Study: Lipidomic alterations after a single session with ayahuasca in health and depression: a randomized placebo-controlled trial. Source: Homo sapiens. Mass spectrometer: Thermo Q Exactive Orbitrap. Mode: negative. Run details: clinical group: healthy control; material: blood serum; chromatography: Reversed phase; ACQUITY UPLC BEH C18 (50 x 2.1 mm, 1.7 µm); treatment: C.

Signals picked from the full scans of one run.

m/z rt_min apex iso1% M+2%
378.9851 9.44 1.1e5 - -
173.0819 9.44 1.1e5 - -
341.1962 9.44 1.1e5 - -
229.0446 9.44 9.2e4 - -
234.1580 9.45 1.9e5 - -
893.6107 9.45 1.9e5 - -
392.9052 9.45 1.2e5 - -
178.0955 9.46 1.6e5 - -
767.2855 9.46 1.4e5 - -
168.0302 9.46 1.3e5 - -
535.3861 9.46 1.3e5 - -
156.0052 9.46 1.2e5 - -
225.1135 9.46 1.2e5 - -
519.3485 9.46 1.0e5 - -
802.2652 9.47 1.6e5 - -
742.2984 9.47 1.5e5 - -
545.0150 9.47 1.2e5 - -
331.1764 9.48 1.3e5 - -
428.9154 9.48 1.2e5 - -
509.3592 9.51 4.0e5 - -
216.9192 9.51 1.8e5 - -
403.1972 9.51 1.4e5 - -
371.1709 9.51 1.3e5 - -
665.5839 9.51 1.2e5 - -
293.8915 9.51 1.1e5 - -
209.0044 9.51 1.0e5 - -
690.3645 9.51 1.0e5 - -
486.3109 9.51 9.5e4 - -
341.2699 9.51 9.1e4 - -
134.8651 9.52 1.7e5 - -
140.9731 9.52 1.3e5 - -
289.1295 9.52 1.1e5 - -
517.2797 9.53 1.1e5 - -
343.1762 9.53 1.1e5 - -
227.0926 9.53 9.7e4 - -
200.1738 9.54 1.4e5 - -
677.2911 9.54 8.9e4 - -
137.0275 9.56 4.1e5 - -
173.0456 9.56 1.3e5 - -
361.0124 9.56 1.1e5 - -
141.0113 9.57 2.4e5 - -
148.9701 9.57 1.5e5 - -
633.3262 9.57 1.3e5 - -
532.9821 9.57 1.2e5 - -
415.1977 9.57 1.1e5 - -
441.0184 9.58 1.8e5 - -
377.0038 9.58 1.4e5 - -
224.0233 9.58 1.4e5 - -
515.2818 9.58 1.3e5 - -
113.0609 9.58 1.2e5 - -
245.9971 9.59 1.4e5 - -
141.0922 9.59 1.3e5 - -
459.2608 9.59 1.3e5 - -
669.2576 9.59 9.3e4 - -
217.0140 9.61 4.0e5 - -
830.5913 9.61 1.8e5 75 -
174.9925 9.61 1.6e5 - -
448.9967 9.61 1.1e5 - -
303.1451 9.61 1.0e5 - -
269.0134 9.61 9.8e4 - -
531.2846 9.62 1.7e5 - -
127.0401 9.62 1.4e5 - -
597.3495 9.62 1.4e5 - -
347.1713 9.62 1.3e5 - -
221.0667 9.62 1.3e5 - -
767.2865 9.62 1.3e5 - -
526.3331 9.62 1.2e5 - -
345.1556 9.62 1.2e5 - -
896.6385 9.62 1.1e5 - -
141.0112 9.63 2.3e5 - -
333.1557 9.63 1.1e5 - -
375.1664 9.64 1.8e5 - -
711.3038 9.64 1.3e5 - -
159.1027 9.64 1.1e5 - -
359.0843 9.64 1.0e5 - -
302.9992 9.65 1.9e5 - -
217.0879 9.65 1.7e5 - -
423.3846 9.65 1.4e5 - -
802.2649 9.66 1.4e5 - -
415.2339 9.66 1.3e5 - -
486.3104 9.66 1.3e5 - -
189.9796 9.66 9.1e4 - -
224.9930 9.68 1.6e5 - -
371.1711 9.68 1.3e5 - -
359.2079 9.68 1.2e5 - -
433.2085 9.68 1.2e5 - -
487.2903 9.68 1.1e5 - -
301.1294 9.68 1.1e5 - -
325.2383 9.69 9.3e4 - -
118.0412 9.69 9.1e4 - -
293.8913 9.70 1.4e5 - -
642.2637 9.70 1.2e5 - -
149.0608 9.70 9.0e4 - -
516.9355 9.71 1.4e5 - -
255.1239 9.71 1.4e5 - -
268.9015 9.72 1.2e5 - -
579.5358 9.72 1.1e5 - -
621.0017 9.72 1.0e5 - -
182.9886 9.72 9.7e4 - -
203.0299 9.74 1.9e5 - -
